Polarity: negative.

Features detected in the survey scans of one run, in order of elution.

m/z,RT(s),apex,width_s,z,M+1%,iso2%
481.323,952,1.2e1,3,-,-,-
208.821,953,1.6e1,5,-,-,-
495.319,953,1.1e1,6,-,-,-
499.358,953,7.0e0,4,-,-,-
118.927,953,2.8e1,11,-,-,-
172.861,953,1.0e1,6,-,-,-
287.775,953,8.1e0,4,-,-,-
355.156,954,2.9e1,2,-,-,-
925.218,954,2.7e1,5,-,-,-
176.852,954,9.1e0,5,-,-,-
316.772,954,1.1e1,5,-,-,-
118.900,954,9.8e0,5,-,-,-
406.269,955,3.4e1,16,-,-,-
325.178,955,2.7e1,7,-,-,-
959.589,955,1.8e1,4,-,-,-
195.810,956,1.6e1,5,-,-,-
815.508,956,1.4e1,4,-,-,-
274.785,957,2.1e1,9,-,-,-
453.322,957,1.4e1,7,-,-,-
325.183,957,2.8e1,9,-,-,-
708.460,957,1.5e1,8,-,-,-
169.873,957,9.3e0,4,-,-,-
499.351,959,3.1e1,5,-,-,-
210.821,959,9.1e0,7,-,-,-
234.819,960,2.9e1,8,-,-,-
135.893,960,1.4e1,17,-,-,-
669.500,960,8.1e0,3,-,-,-
753.498,960,5.1e0,5,-,-,-
355.164,960,1.5e1,5,-,-,-
815.488,961,1.5e1,5,-,-,-
355.151,962,9.1e0,4,-,-,-
1002.237,963,1.2e1,4,-,-,-
118.896,963,1.1e1,4,-,-,-
197.854,963,1.9e1,8,-,-,-
339.185,963,9.1e0,5,-,-,-
308.749,965,2.1e1,4,-,-,-
118.930,965,1.5e1,6,-,-,-
167.867,966,1.3e1,5,-,-,-
102.948,966,1.8e1,12,-,-,-
183.854,966,1.4e1,5,-,-,-
198.865,967,1.8e1,4,-,-,-
236.819,967,1.6e1,7,-,-,-
299.774,968,1.0e1,2,-,-,-
125.928,968,3.6e1,5,-,-,-
102.930,968,2.0e1,6,-,-,-
656.492,968,1.9e1,8,-,-,-
468.319,968,1.8e1,3,-,-,-
805.593,968,1.6e1,5,-,-,-
125.895,969,8.8e0,7,-,-,-
367.719,969,8.1e0,4,-,-,-
184.863,970,3.4e1,22,-,-,-
406.272,970,3.2e1,12,-,-,-
727.521,970,1.0e1,4,-,-,-
316.777,970,8.1e0,2,-,-,-
167.868,970,7.1e0,4,-,-,-
238.834,970,5.7e0,3,-,-,-
707.454,971,1.7e1,3,-,-,-
129.926,971,5.1e0,4,-,-,-
216.856,971,2.4e1,7,-,-,-
272.792,971,1.3e1,5,-,-,-
713.170,972,3.2e1,4,-,-,-
325.188,972,2.0e1,5,-,-,-
815.502,972,1.1e1,9,-,-,-
308.740,972,1.0e1,6,-,-,-
267.789,972,1.0e1,6,-,-,-
523.321,972,9.1e0,5,-,-,-
162.838,972,2.2e1,12,-,-,-
486.287,972,1.4e1,8,-,-,-
220.826,972,1.0e1,5,-,-,-
759.608,972,6.1e0,4,-,-,-
150.888,972,6.1e0,5,-,-,-
468.304,973,1.1e1,4,-,-,-
220.822,973,1.0e1,9,-,-,-
705.475,973,1.0e1,5,-,-,-
467.318,973,3.1e1,7,-,-,-
686.487,974,1.4e1,6,-,-,-
160.917,974,7.2e0,5,-,-,-
198.857,974,2.0e1,7,-,-,-
383.707,974,1.2e1,5,-,-,-
145.928,974,1.1e1,5,-,-,-
926.209,975,2.1e1,6,-,-,-
102.927,975,1.4e1,6,-,-,-
569.363,975,9.1e0,4,-,-,-
265.150,975,7.8e0,5,-,-,-
657.470,975,1.1e1,3,-,-,-
306.749,976,1.2e1,8,-,-,-
409.286,976,1.0e1,5,-,-,-
339.202,976,1.0e1,5,-,-,-
197.868,976,8.1e0,5,-,-,-
272.788,976,1.3e1,4,-,-,-
385.713,976,9.1e0,5,-,-,-
123.901,976,8.1e0,5,-,-,-
295.733,976,6.1e0,3,-,-,-
682.531,977,7.1e0,4,-,-,-
719.502,977,5.5e0,4,-,-,-
144.925,977,3.1e1,13,-,-,-
125.927,977,2.7e1,5,-,-,-
135.895,977,1.5e1,3,-,-,-
132.903,978,1.2e1,4,-,-,-
299.255,978,8.1e0,4,-,-,-
742.424,978,2.0e1,5,-,-,-
705.453,978,1.7e1,3,-,-,-
249.146,979,5.1e0,6,-,-,-
695.420,979,2.2e1,3,-,-,-
451.332,979,2.2e1,3,-,-,-
739.383,979,5.1e0,5,-,-,-
293.176,980,3.5e1,15,-,-,-
495.340,980,3.4e1,4,-,-,-
198.864,980,1.1e1,5,-,-,-
233.160,980,1.1e1,3,-,-,-
815.485,980,9.6e0,5,-,-,-
783.404,980,8.1e0,5,-,-,-
325.179,980,3.0e1,15,-,-,-
162.839,980,2.5e1,8,-,-,-
311.173,980,5.1e0,4,-,-,-
714.180,981,2.2e1,7,-,-,-
197.807,981,3.2e1,18,-,-,-
407.268,981,1.5e1,7,-,-,-
118.927,981,1.3e1,4,-,-,-
715.165,981,1.0e1,3,-,-,-
201.858,982,3.5e1,6,-,-,-
195.807,982,2.5e1,3,-,-,-
637.143,982,1.1e1,6,-,-,-
887.679,982,1.5e1,5,-,-,-
132.865,982,9.9e0,4,-,-,-
485.280,983,3.3e1,8,-,-,-
218.821,983,2.6e1,6,-,-,-
697.489,983,1.2e1,3,-,-,-
178.842,983,1.0e1,8,-,-,-
182.983,983,9.4e0,5,-,-,-
238.835,983,5.1e0,4,-,-,-
441.225,983,5.1e0,4,-,-,-
845.571,983,7.1e0,6,-,-,-
368.965,983,7.1e0,4,-,-,-
125.926,984,2.7e1,7,-,-,-
126.927,984,6.1e0,3,-,-,-
195.811,985,2.5e1,3,-,-,-
479.350,985,9.9e0,3,-,-,-
201.852,985,3.1e1,4,-,-,-
925.227,985,2.6e1,6,-,-,-
123.900,985,5.5e0,5,-,-,-
902.656,986,2.2e1,6,-,-,-
164.835,986,1.1e1,7,-,-,-
433.331,986,8.1e0,6,-,-,-
160.843,987,2.8e1,25,-,-,-
182.991,987,1.1e1,3,-,-,-
338.753,987,4.8e0,5,-,-,-
236.815,988,2.0e1,7,-,-,-
901.665,989,3.1e1,10,-,-,-
407.261,989,1.6e1,5,-,-,-
182.986,989,1.6e1,8,-,-,-
692.516,989,1.1e1,4,-,-,-
222.844,989,1.4e1,3,-,-,-
135.890,989,1.3e1,8,-,-,-
201.857,990,3.3e1,5,-,-,-
144.919,990,3.0e1,5,-,-,-
574.438,990,2.8e1,4,-,-,-
627.409,990,7.6e0,4,-,-,-
160.839,990,2.3e1,4,-,-,-
465.323,990,2.1e1,3,-,-,-
118.922,990,1.5e1,3,-,-,-
668.511,990,1.1e1,4,-,-,-
485.271,991,2.6e1,3,-,-,-
368.971,991,9.1e0,9,-,-,-
681.533,991,1.9e1,3,-,-,-
585.390,991,1.0e1,3,-,-,-
499.350,991,9.1e0,4,-,-,-
132.872,992,1.0e1,5,-,-,-
549.469,992,6.5e0,6,-,-,-
795.632,992,5.1e0,3,-,-,-
120.996,992,3.2e1,4,-,-,-
614.455,993,1.2e1,4,-,-,-
263.162,994,2.7e1,22,-,-,-
339.203,994,1.3e1,3,-,-,-
202.856,994,9.1e0,5,-,-,-
406.268,994,3.2e1,3,-,-,-
925.207,994,3.0e1,14,-,-,-
198.865,994,1.2e1,4,-,-,-
234.817,995,3.5e1,12,-,-,-
715.461,995,1.2e1,4,-,-,-
682.465,995,8.1e0,4,-,-,-
1002.267,995,8.1e0,6,-,-,-
145.924,996,1.3e1,4,-,-,-
118.919,996,1.1e1,4,-,-,-
164.834,996,9.1e0,5,-,-,-
695.456,996,6.1e0,3,-,-,-
597.417,996,9.0e0,6,-,-,-
201.855,997,3.2e1,8,-,-,-
925.226,997,2.7e1,6,-,-,-
887.669,997,1.3e1,4,-,-,-
407.267,997,1.2e1,5,-,-,-
123.904,997,6.1e0,4,-,-,-
902.656,998,3.4e1,14,-,-,-
681.519,998,2.2e1,7,-,-,-
114.932,998,1.8e1,5,-,-,-
481.323,998,1.7e1,4,-,-,-
511.388,998,5.1e0,5,-,-,-
684.501,999,2.4e1,8,-,-,-
714.477,999,2.3e1,3,-,-,-
118.901,999,1.0e1,5,-,-,-
199.800,999,1.0e1,7,-,-,-
113.922,1000,3.3e1,3,-,-,-
293.174,1000,2.7e1,7,-,-,-
265.142,1000,1.1e1,10,-,-,-
113.988,1000,8.1e0,9,-,-,-
915.691,1000,7.1e0,5,-,-,-
101.934,1001,3.5e1,6,-,-,-
685.498,1001,1.7e1,5,-,-,-
102.934,1001,1.4e1,9,-,-,-
625.437,1001,9.1e0,6,-,-,-
696.518,1001,6.1e0,3,-,-,-
713.172,1002,2.7e1,16,-,-,-
184.862,1002,2.2e1,12,-,-,-
135.893,1002,1.8e1,4,-,-,-
233.156,1002,1.7e1,3,-,-,-
709.531,1002,1.5e1,5,-,-,-
132.992,1002,9.4e0,6,-,-,-
176.844,1002,8.1e0,5,-,-,-
805.603,1003,2.9e1,4,-,-,-
406.266,1003,3.3e1,10,-,-,-
807.606,1003,1.4e1,6,-,-,-
277.150,1003,1.4e1,2,-,-,-
425.342,1003,6.2e0,4,-,-,-
218.822,1004,2.5e1,5,-,-,-
136.989,1004,1.2e1,3,-,-,-
901.646,1005,3.2e1,6,-,-,-
160.914,1005,6.1e0,6,-,-,-
263.162,1006,2.4e1,6,-,-,-
495.318,1006,3.1e1,3,-,-,-
713.157,1006,2.6e1,7,-,-,-
425.086,1006,1.1e1,5,-,-,-
916.688,1007,9.3e0,5,-,-,-
683.487,1008,3.4e1,5,-,-,-
222.839,1008,1.4e1,5,-,-,-
806.626,1009,2.5e1,10,-,-,-
182.986,1009,1.7e1,3,-,-,-
222.835,1009,1.5e1,5,-,-,-
118.932,1009,1.2e1,3,-,-,-
220.822,1009,9.1e0,3,-,-,-
311.163,1009,7.1e0,6,-,-,-
457.300,1009,6.1e0,3,-,-,-
160.918,1009,6.1e0,5,-,-,-
325.181,1009,2.5e1,16,-,-,-
682.485,1010,1.1e1,7,-,-,-
235.810,1010,7.8e0,8,-,-,-
201.852,1010,3.1e1,16,-,-,-
681.513,1010,2.5e1,7,-,-,-
692.505,1010,1.4e1,5,-,-,-
102.930,1010,1.3e1,6,-,-,-
496.308,1010,8.9e0,6,-,-,-
627.393,1010,8.1e0,6,-,-,-
833.637,1010,7.1e0,3,-,-,-
406.254,1011,2.5e1,5,-,-,-
293.179,1011,2.1e1,4,-,-,-
125.926,1011,1.4e1,15,-,-,-
406.267,1011,3.2e1,10,-,-,-
118.897,1011,1.4e1,5,-,-,-
339.193,1011,1.4e1,6,-,-,-
916.662,1011,1.1e1,6,-,-,-
645.528,1011,8.1e0,3,-,-,-
639.462,1012,2.9e1,4,-,-,-
135.896,1012,2.4e1,7,-,-,-
693.505,1012,1.2e1,9,-,-,-
202.851,1012,1.0e1,7,-,-,-
713.170,1012,3.0e1,3,-,-,-
698.512,1012,1.9e1,8,-,-,-
486.278,1012,1.0e1,10,-,-,-
695.521,1013,2.3e1,6,-,-,-
197.808,1013,1.3e1,4,-,-,-
808.616,1013,1.1e1,6,-,-,-
923.682,1013,5.1e0,5,-,-,-
263.164,1013,2.8e1,9,-,-,-
218.823,1013,2.8e1,7,-,-,-
715.499,1013,1.0e1,6,-,-,-
135.892,1014,2.4e1,3,-,-,-
184.861,1014,2.1e1,7,-,-,-
467.313,1015,2.8e1,10,-,-,-
114.934,1015,7.1e0,4,-,-,-
926.202,1016,1.5e1,4,-,-,-
668.510,1016,6.8e0,7,-,-,-
692.532,1017,1.3e1,3,-,-,-
216.844,1017,1.3e1,6,-,-,-
236.817,1018,1.6e1,7,-,-,-
132.993,1018,5.1e0,3,-,-,-
815.572,1019,1.2e1,8,-,-,-
234.816,1019,3.6e1,3,-,-,-
102.933,1019,1.6e1,5,-,-,-
235.814,1019,1.2e1,5,-,-,-
901.665,1020,3.1e1,6,-,-,-
713.167,1021,3.5e1,7,-,-,-
132.867,1021,2.4e1,6,-,-,-
162.839,1021,1.6e1,4,-,-,-
599.357,1021,1.3e1,6,-,-,-
817.609,1021,5.5e0,5,-,-,-
805.603,1021,3.5e1,3,-,-,-
541.420,1021,2.3e1,6,-,-,-
160.839,1021,1.8e1,4,-,-,-
693.518,1021,1.4e1,5,-,-,-
765.584,1021,1.2e1,6,-,-,-
233.158,1021,1.2e1,3,-,-,-
245.153,1021,1.1e1,3,-,-,-
760.601,1021,5.9e0,4,-,-,-
573.424,1022,1.6e1,4,-,-,-
612.400,1022,1.4e1,3,-,-,-
114.932,1022,1.3e1,4,-,-,-
120.894,1022,1.1e1,8,-,-,-
796.558,1022,8.1e0,3,-,-,-
847.591,1022,6.1e0,4,-,-,-
713.496,1022,2.0e1,4,-,-,-
114.934,1022,2.0e1,9,-,-,-
195.811,1022,1.9e1,4,-,-,-
178.843,1022,1.7e1,7,-,-,-
138.890,1022,6.6e0,5,-,-,-
142.935,1022,6.1e0,3,-,-,-
501.135,1022,5.5e0,7,-,-,-
695.530,1023,2.7e1,8,-,-,-
568.435,1023,1.4e1,5,-,-,-
645.537,1023,1.2e1,5,-,-,-
1119.825,1023,1.0e1,4,-,-,-
718.947,1023,6.1e0,5,-,-,-
197.806,1023,2.9e1,6,-,-,-
438.344,1023,2.6e1,5,-,-,-
407.256,1023,1.5e1,5,-,-,-
118.929,1023,1.3e1,6,-,-,-
120.898,1024,1.3e1,7,-,-,-
220.819,1025,3.4e1,8,-,-,-
142.925,1025,5.1e0,4,-,-,-
485.274,1025,3.2e1,5,-,-,-
184.861,1025,3.1e1,5,-,-,-
293.173,1025,1.6e1,3,-,-,-
735.484,1025,8.3e0,4,-,-,-
509.355,1025,7.1e0,4,-,-,-
473.245,1026,1.1e1,4,-,-,-
795.560,1026,1.1e1,6,-,-,-
222.841,1026,2.3e1,4,-,-,-
696.525,1026,1.7e1,6,-,-,-
102.933,1026,1.6e1,7,-,-,-
692.540,1026,1.2e1,4,-,-,-
527.435,1026,9.1e0,7,-,-,-
433.323,1026,7.1e0,3,-,-,-
518.962,1026,7.1e0,3,-,-,-
221.818,1026,5.1e0,6,-,-,-
683.494,1027,2.9e1,5,-,-,-
150.889,1027,1.3e1,5,-,-,-
202.852,1027,1.3e1,5,-,-,-
325.179,1027,2.9e1,9,-,-,-
236.816,1027,2.8e1,10,-,-,-
682.512,1027,1.0e1,6,-,-,-
807.621,1028,2.3e1,4,-,-,-
132.920,1028,1.9e1,12,-,-,-
713.458,1028,1.4e1,4,-,-,-
723.551,1028,1.2e1,4,-,-,-
759.621,1028,1.4e1,4,-,-,-
649.229,1029,2.1e1,5,-,-,-
571.360,1029,2.0e1,5,-,-,-
691.523,1030,2.5e1,4,-,-,-
721.453,1030,6.1e0,5,-,-,-
219.824,1030,1.5e1,3,-,-,-
235.816,1031,1.5e1,4,-,-,-
693.550,1031,1.3e1,2,-,-,-
789.181,1031,6.1e0,5,-,-,-
139.943,1031,8.1e0,7,-,-,-
132.869,1031,7.9e0,7,-,-,-
198.859,1032,1.6e1,9,-,-,-
150.895,1032,1.4e1,5,-,-,-
197.852,1032,1.4e1,7,-,-,-
368.969,1032,1.0e1,7,-,-,-
811.154,1033,6.1e0,3,-,-,-
713.184,1034,2.6e1,3,-,-,-
118.922,1034,1.1e1,4,-,-,-
796.563,1034,8.2e0,4,-,-,-
137.893,1035,1.9e1,5,-,-,-
684.481,1035,1.7e1,8,-,-,-
125.931,1035,1.4e1,5,-,-,-
1001.231,1035,1.3e1,4,-,-,-
694.525,1035,7.3e0,4,-,-,-
683.488,1036,2.7e1,4,-,-,-
182.984,1036,1.5e1,7,-,-,-
653.506,1036,1.2e1,3,-,-,-
806.605,1037,2.9e1,6,-,-,-
637.139,1037,1.2e1,9,-,-,-
919.648,1037,1.0e1,7,-,-,-
114.928,1037,1.0e1,4,-,-,-
178.846,1037,8.1e0,4,-,-,-
671.509,1037,3.0e1,6,-,-,-
102.933,1037,1.3e1,4,-,-,-
150.885,1038,1.1e1,6,-,-,-
160.841,1038,8.1e0,5,-,-,-
120.896,1038,1.4e1,12,-,-,-
162.836,1038,1.0e1,5,-,-,-
236.818,1039,2.5e1,8,-,-,-
237.816,1039,1.2e1,5,-,-,-
1120.863,1039,8.1e0,5,-,-,-
201.856,1040,3.6e1,3,-,-,-
202.861,1040,1.4e1,10,-,-,-
714.184,1040,1.3e1,5,-,-,-
137.888,1040,1.6e1,14,-,-,-
1179.818,1040,1.2e1,7,-,-,-
197.852,1040,9.7e0,4,-,-,-
482.331,1041,3.2e1,10,-,-,-
